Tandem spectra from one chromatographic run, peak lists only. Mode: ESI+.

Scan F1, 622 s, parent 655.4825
>10%: m/z 317.2031 / 655.4818
<10%: m/z 255.2206 / 283.2571 / 284.2582 / 297.2363 / 299.2535 / 311.2865 / 312.2871 / 318.2042 / 319.2196 / 325.2629 / 339.2841 / 370.3269 / 373.2295 / 374.2326 / 375.2434 / 398.3552 / 399.3658 / 653.4612 / 653.7651

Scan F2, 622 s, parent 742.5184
>10%: m/z 255.2248 / 283.2575 / 284.2630 / 311.2893 / 312.2849 / 340.3164 / 368.3452 / 603.5240 / 618.5344 / 699.4112 / 739.5026 / 742.5182
<10%: m/z 146.9771 / 184.0677 / 256.2314 / 285.2652 / 341.3183 / 352.2752 / 380.3000 / 381.3185 / 408.3394 / 599.4975 / 604.5310 / 605.5424 / 619.5399 / 682.4736 / 700.4178 / 740.5106

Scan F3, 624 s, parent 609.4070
>10%: m/z 609.4038
<10%: m/z 277.2113 / 283.2673 / 589.4656 / 607.4661

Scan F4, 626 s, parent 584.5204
>10%: m/z 227.1961 / 255.2272 / 256.2301 / 283.2582 / 311.2888 / 584.5197
<10%: m/z 158.9635 / 199.1665 / 226.9482 / 228.1977 / 284.2640 / 312.2952 / 581.3440

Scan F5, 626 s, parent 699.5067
>10%: m/z 184.0692 / 359.2099 / 697.4922 / 699.5093
<10%: m/z 226.9466 / 360.2201 / 415.2367 / 517.4157 / 629.4616 / 673.4542 / 696.4760 / 696.7828 / 696.9374 / 697.1213 / 697.7906

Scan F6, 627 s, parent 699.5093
>10%: m/z 359.2148 / 699.5090
<10%: m/z 184.0695 / 226.9484 / 341.3008 / 357.2028 / 360.2150 / 361.2288 / 415.2354 / 696.4781 / 696.7739 / 697.1216 / 697.4741

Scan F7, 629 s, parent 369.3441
>10%: m/z 81.0710 / 93.0692 / 95.0850 / 105.0693 / 107.0843 / 109.1005 / 119.0844 / 121.1003 / 123.1158 / 133.0985 / 135.1142 / 147.1146 / 149.1296 / 161.1300 / 175.1442 / 215.1755 / 369.3447
<10%: m/z 79.0566 / 151.1445 / 159.1120 / 162.1310 / 173.1274 / 193.1922 / 201.1650 / 203.1715 / 217.1920 / 233.2213 / 243.2068

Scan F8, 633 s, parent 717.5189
>10%: m/z 335.2134 / 717.5201
<10%: m/z 184.0712 / 226.9453 / 336.2162 / 383.3089 / 461.2825 / 462.2790 / 629.4686 / 630.4645 / 715.4943

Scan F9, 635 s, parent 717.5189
>10%: m/z 335.2145 / 717.5202
<10%: m/z 184.0699 / 336.2173 / 383.3091 / 397.2709 / 461.2810 / 462.2845 / 629.4656 / 630.4725 / 715.4728 / 715.5258

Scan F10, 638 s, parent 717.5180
>10%: m/z 333.2000 / 335.2139 / 715.5032 / 717.5184
<10%: m/z 293.1996 / 334.1968 / 336.2244 / 383.3100 / 397.2737 / 459.2689 / 460.2701 / 461.2793 / 462.2795 / 627.4675 / 629.4714

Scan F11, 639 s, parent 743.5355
>10%: m/z 335.2135 / 741.5201 / 743.5350
<10%: m/z 109.0495 / 184.0678 / 226.9479 / 336.2148 / 409.3243 / 461.2789 / 599.4905 / 603.5175 / 655.4783 / 656.4819 / 670.4039 / 683.4383 / 702.3882 / 721.4712 / 721.8212

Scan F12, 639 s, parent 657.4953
>10%: m/z 283.2581 / 311.2888 / 319.2188 / 654.5954 / 657.4982
<10%: m/z 216.9206 / 284.2596 / 312.2936 / 320.2163 / 339.2836 / 370.3233 / 375.2485 / 376.2526 / 398.3520 / 642.4237 / 655.4399 / 655.4823 / 655.5594 / 655.5991

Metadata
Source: Mus musculus
Acquired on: impact
Preparation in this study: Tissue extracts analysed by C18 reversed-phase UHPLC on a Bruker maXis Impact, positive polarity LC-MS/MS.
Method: C18 RP-UHPLC positive maXis Impact
Material: uterus
Treatment: GBS colonization
Tags: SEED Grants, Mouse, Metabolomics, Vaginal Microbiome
